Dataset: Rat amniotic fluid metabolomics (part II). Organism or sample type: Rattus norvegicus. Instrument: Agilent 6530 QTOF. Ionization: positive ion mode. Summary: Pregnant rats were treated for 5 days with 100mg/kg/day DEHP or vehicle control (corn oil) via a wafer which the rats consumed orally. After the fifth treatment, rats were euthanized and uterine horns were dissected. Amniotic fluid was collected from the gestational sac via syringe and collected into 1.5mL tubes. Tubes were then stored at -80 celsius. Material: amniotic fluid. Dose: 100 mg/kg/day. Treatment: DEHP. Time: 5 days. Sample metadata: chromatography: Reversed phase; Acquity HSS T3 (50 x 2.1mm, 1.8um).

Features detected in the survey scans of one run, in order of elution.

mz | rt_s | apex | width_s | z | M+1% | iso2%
797.489 | 1192 | 2.0e3 | 5 | - | - | -
252.128 | 1192 | 9.7e3 | 6 | - | - | -
691.443 | 1192 | 6.1e3 | 5 | 1 | 44 | -
211.101 | 1192 | 3.5e3 | 6 | - | - | -
257.110 | 1192 | 2.7e3 | 7 | - | - | -
319.212 | 1192 | 2.5e3 | 3 | - | - | -
301.180 | 1193 | 8.8e3 | 8 | 2 | 32 | -
445.333 | 1193 | 6.9e3 | 5 | 1 | 39 | -
624.315 | 1193 | 4.6e3 | 5 | 1 | 57 | 38
519.309 | 1193 | 4.1e3 | 5 | 1 | 44 | -
569.300 | 1193 | 2.7e3 | 5 | - | - | -
743.509 | 1193 | 2.3e3 | 4 | 2 | 79 | -
597.331 | 1193 | 1.0e4 | 5 | 1 | 47 | -
463.342 | 1193 | 7.2e3 | 5 | 1 | 30 | -
520.838 | 1193 | 7.1e3 | 4 | 2 | 70 | -
622.305 | 1193 | 4.2e3 | 5 | 1 | 53 | -
961.695 | 1193 | 4.1e3 | 4 | 1 | 75 | -
612.293 | 1193 | 4.1e3 | 6 | 1 | 50 | 34
774.490 | 1193 | 2.7e3 | 3 | 2 | 90 | -
561.292 | 1193 | 2.5e3 | 5 | 1 | 29 | -
522.322 | 1193 | 2.4e3 | 4 | 1 | 46 | -
335.224 | 1193 | 2.3e3 | 9 | 1 | 29 | -
740.495 | 1193 | 2.3e3 | 3 | 2 | 108 | -
351.245 | 1193 | 2.2e3 | 7 | - | - | -
464.342 | 1193 | 2.2e3 | 3 | - | - | -
521.981 | 1193 | 2.0e3 | 3 | - | - | -
526.410 | 1194 | 3.6e3 | 4 | 1 | 39 | -
565.805 | 1194 | 3.1e3 | 5 | - | - | -
626.301 | 1194 | 1.9e3 | 6 | 1 | 45 | -
583.295 | 1194 | 1.9e3 | 5 | - | - | -
249.180 | 1195 | 2.0e3 | 5 | - | - | -
140.068 | 1196 | 2.4e3 | 58 | - | - | -
372.312 | 1197 | 2.0e3 | 5 | - | - | -
355.257 | 1197 | 2.1e3 | 6 | 1 | 32 | -
332.332 | 1200 | 3.3e3 | 5 | 1 | 31 | -
328.144 | 1200 | 2.6e3 | 6 | 2 | 44 | -
139.970 | 1200 | 1.9e3 | 8 | - | - | -
142.032 | 1201 | 2.4e3 | 6 | - | - | -
228.588 | 1204 | 9.6e3 | 5 | 2 | 28 | -
415.147 | 1204 | 2.3e3 | 4 | 1 | 27 | -
185.099 | 1204 | 2.1e3 | 8 | - | - | -
271.167 | 1205 | 4.2e3 | 5 | - | - | -
208.078 | 1205 | 3.1e3 | 5 | 2 | 25 | -
365.137 | 1205 | 5.8e3 | 5 | 1 | 27 | -
301.144 | 1206 | 4.7e3 | 4 | 1 | 20 | -
285.146 | 1206 | 3.2e3 | 6 | 1 | 29 | -
139.969 | 1206 | 2.1e3 | 3 | - | - | -
263.167 | 1206 | 4.2e3 | 3 | - | - | -
387.167 | 1207 | 2.6e3 | 6 | 2 | 44 | -
757.356 | 1208 | 6.1e3 | 4 | 1 | 49 | 16
156.989 | 1208 | 2.6e3 | 13 | - | - | -
310.236 | 1209 | 3.4e3 | 5 | - | - | -
140.962 | 1212 | 2.9e3 | 17 | - | - | -
117.957 | 1212 | 1.9e3 | 12 | - | - | -
143.031 | 1214 | 3.1e3 | 48 | - | - | -
128.987 | 1215 | 8.3e3 | 555 | - | - | -
266.207 | 1217 | 3.0e3 | 6 | - | - | -
266.211 | 1217 | 2.8e3 | 5 | - | - | -
142.973 | 1219 | 4.3e3 | 35 | - | - | -
255.194 | 1219 | 3.4e3 | 5 | - | - | -
267.194 | 1219 | 2.2e3 | 8 | - | - | -
140.994 | 1220 | 5.8e3 | 40 | - | - | -
200.025 | 1221 | 2.7e3 | 22 | - | - | -
156.989 | 1221 | 2.6e3 | 35 | - | - | -
332.332 | 1222 | 4.9e3 | 7 | 1 | 26 | -
200.201 | 1223 | 5.2e3 | 5 | 1 | 14 | -
222.182 | 1223 | 2.5e3 | 5 | - | - | -
263.200 | 1223 | 1.9e3 | 6 | - | - | -
289.177 | 1224 | 4.2e3 | 6 | - | - | -
337.235 | 1228 | 3.9e3 | 55 | - | - | -
398.327 | 1229 | 2.6e3 | 8 | - | - | -
129.027 | 1230 | 3.6e3 | 187 | - | - | -
188.920 | 1230 | 2.0e3 | 17 | - | - | -
163.076 | 1230 | 3.1e3 | 11 | - | - | -
117.958 | 1231 | 1.9e3 | 42 | - | - | -
282.279 | 1233 | 4.9e3 | 4 | - | - | -
322.271 | 1233 | 4.2e3 | 5 | - | - | -
142.975 | 1235 | 4.2e3 | 10 | - | - | -
357.238 | 1235 | 1.9e3 | 3 | - | - | -
267.179 | 1236 | 3.5e3 | 5 | - | - | -
142.033 | 1237 | 2.6e3 | 4 | - | - | -
277.208 | 1237 | 2.1e3 | 6 | - | - | -
139.973 | 1239 | 1.9e3 | 31 | - | - | -
579.293 | 1240 | 1.0e4 | 4 | 1 | 41 | 9
363.113 | 1240 | 7.5e3 | 4 | - | - | -
200.083 | 1240 | 4.7e3 | 5 | 2 | 31 | -
317.115 | 1240 | 2.6e3 | 4 | - | - | -
57.070 | 1241 | 7.2e3 | 5 | - | - | -
302.070 | 1241 | 3.8e3 | 5 | - | - | -
324.218 | 1241 | 3.3e3 | 4 | 1 | 34 | -
281.184 | 1241 | 3.2e3 | 3 | - | - | -
179.573 | 1241 | 3.1e3 | 4 | - | - | -
273.182 | 1241 | 2.0e3 | 6 | - | - | -
140.961 | 1243 | 3.1e3 | 5 | - | - | -
267.173 | 1243 | 5.3e3 | 4 | 1 | 23 | -
142.032 | 1244 | 2.6e3 | 5 | - | - | -
200.024 | 1244 | 2.3e3 | 22 | - | - | -
142.974 | 1244 | 4.0e3 | 3 | - | - | -
351.106 | 1245 | 2.5e3 | 2 | - | - | -
313.145 | 1245 | 7.4e3 | 5 | 1 | 22 | -
91.055 | 1245 | 4.3e3 | 5 | - | - | -
188.918 | 1248 | 2.0e3 | 20 | - | - | -
330.337 | 1249 | 4.3e3 | 5 | 1 | 26 | -
291.226 | 1249 | 2.0e3 | 3 | - | - | -
363.113 | 1250 | 8.0e3 | 4 | 1 | 20 | -
179.571 | 1250 | 8.7e3 | 4 | 2 | 20 | -
200.084 | 1250 | 5.9e3 | 5 | 2 | 30 | -
324.221 | 1250 | 3.8e3 | 5 | - | - | -
156.988 | 1250 | 2.6e3 | 33 | - | - | -
261.045 | 1250 | 2.4e3 | 4 | - | - | -
57.071 | 1251 | 3.7e3 | 5 | - | - | -
317.117 | 1251 | 3.0e3 | 4 | - | - | -
277.212 | 1254 | 2.1e3 | 18 | - | - | -
129.027 | 1255 | 3.3e3 | 33 | - | - | -
142.976 | 1256 | 3.7e3 | 16 | - | - | -
143.030 | 1256 | 2.6e3 | 23 | - | - | -
683.319 | 1257 | 6.1e3 | 5 | 1 | 44 | 15
311.220 | 1258 | 2.4e3 | 5 | - | - | -
303.307 | 1258 | 2.2e3 | 5 | - | - | -
302.306 | 1259 | 1.0e4 | 4 | 1 | 19 | -
200.024 | 1260 | 2.0e3 | 50 | - | - | -
295.179 | 1261 | 6.0e3 | 4 | - | - | -
273.184 | 1262 | 2.0e3 | 5 | - | - | -
339.250 | 1263 | 2.4e3 | 11 | - | - | -
424.344 | 1263 | 2.4e3 | 4 | - | - | -
343.331 | 1263 | 2.3e3 | 7 | 1 | 27 | -
266.143 | 1265 | 2.6e3 | 4 | - | - | -
321.240 | 1265 | 3.5e3 | 51 | - | - | -
309.230 | 1265 | 2.1e3 | 13 | - | - | -
389.194 | 1266 | 5.0e3 | 5 | - | - | -
448.343 | 1266 | 2.4e3 | 4 | 1 | 37 | -
505.274 | 1266 | 2.7e3 | 4 | 1 | 37 | -
206.165 | 1267 | 2.0e3 | 4 | - | - | -
291.190 | 1267 | 2.3e3 | 3 | - | - | -
312.362 | 1267 | 2.1e3 | 4 | 1 | 33 | -
253.215 | 1268 | 3.6e3 | 6 | - | - | -
175.602 | 1268 | 1.9e3 | 9 | - | - | -
339.250 | 1271 | 4.5e3 | 6 | 1 | 21 | -
355.234 | 1271 | 3.4e3 | 2 | 1 | 28 | -
269.210 | 1272 | 7.8e3 | 5 | 1 | 14 | -
402.357 | 1273 | 9.1e3 | 4 | 1 | 29 | -
241.216 | 1273 | 2.5e3 | 5 | - | - | -
265.183 | 1273 | 2.3e3 | 8 | - | - | -
305.245 | 1273 | 2.9e3 | 6 | - | - | -
185.995 | 1274 | 2.1e3 | 86 | - | - | -
393.308 | 1275 | 5.8e3 | 4 | 1 | 27 | -
371.327 | 1275 | 5.7e3 | 4 | - | - | -
353.239 | 1275 | 3.0e3 | 3 | - | - | -
295.219 | 1275 | 2.9e3 | 8 | - | - | -
253.216 | 1275 | 1.9e3 | 5 | - | - | -
142.980 | 1276 | 4.1e3 | 18 | - | - | -
185.109 | 1276 | 2.0e3 | 6 | - | - | -
117.956 | 1277 | 2.0e3 | 25 | - | - | -
143.994 | 1277 | 1.0e4 | 275 | - | - | -
339.260 | 1278 | 2.9e3 | 5 | - | - | -
338.265 | 1279 | 8.5e3 | 6 | - | - | -
400.343 | 1279 | 8.1e3 | 4 | 1 | 25 | -
468.310 | 1279 | 6.6e3 | 4 | 1 | 30 | -
253.632 | 1279 | 5.6e3 | 4 | 2 | 34 | -
140.961 | 1279 | 4.1e3 | 22 | - | - | -
490.290 | 1279 | 3.0e3 | 5 | - | - | -
316.284 | 1279 | 2.0e3 | 6 | 1 | 30 | -
142.029 | 1280 | 2.9e3 | 9 | - | - | -
249.182 | 1281 | 2.8e3 | 11 | - | - | -
139.976 | 1281 | 2.2e3 | 6 | - | - | -
86.960 | 1281 | 2.1e3 | 174 | - | - | -
255.231 | 1282 | 5.7e3 | 5 | 1 | 20 | -
247.226 | 1282 | 5.6e3 | 4 | - | - | -
311.195 | 1282 | 5.0e3 | 8 | - | - | -
352.221 | 1282 | 2.2e3 | 5 | - | - | -
313.233 | 1282 | 2.1e3 | 3 | - | - | -
331.180 | 1282 | 2.6e3 | 4 | 1 | 30 | -
143.090 | 1282 | 2.5e3 | 4 | - | - | -
140.069 | 1282 | 2.3e3 | 77 | - | - | -
369.246 | 1284 | 2.5e3 | 12 | - | - | -
339.248 | 1284 | 2.0e3 | 4 | - | - | -
263.198 | 1284 | 3.2e3 | 8 | - | - | -
129.027 | 1284 | 2.4e3 | 27 | - | - | -
233.189 | 1284 | 2.2e3 | 5 | - | - | -
279.224 | 1284 | 2.1e3 | 4 | - | - | -
525.282 | 1285 | 5.3e3 | 4 | 1 | 40 | -
382.441 | 1285 | 2.9e3 | 4 | 1 | 33 | -
157.575 | 1285 | 2.4e3 | 4 | - | - | -
360.360 | 1285 | 2.3e3 | 5 | - | - | -
355.244 | 1286 | 2.5e3 | 12 | - | - | -
398.363 | 1287 | 7.2e3 | 4 | 1 | 39 | -
115.958 | 1288 | 5.0e3 | 130 | - | - | -
339.244 | 1288 | 2.4e3 | 6 | - | - | -
168.016 | 1288 | 2.7e3 | 37 | - | - | -
281.225 | 1288 | 2.1e3 | 6 | - | - | -
337.238 | 1289 | 6.4e3 | 39 | - | - | -
343.223 | 1289 | 4.0e3 | 7 | - | - | -
293.209 | 1289 | 1.0e4 | 5 | 1 | 22 | -
309.230 | 1289 | 3.5e3 | 2 | - | - | -
253.211 | 1289 | 1.9e3 | 3 | - | - | -
173.965 | 1289 | 1.9e3 | 14 | - | - | -
349.234 | 1290 | 3.5e3 | 9 | 1 | 35 | -
426.357 | 1291 | 7.1e3 | 3 | 1 | 29 | -
319.225 | 1291 | 6.3e3 | 35 | - | - | -
168.984 | 1291 | 4.2e3 | 282 | - | - | -
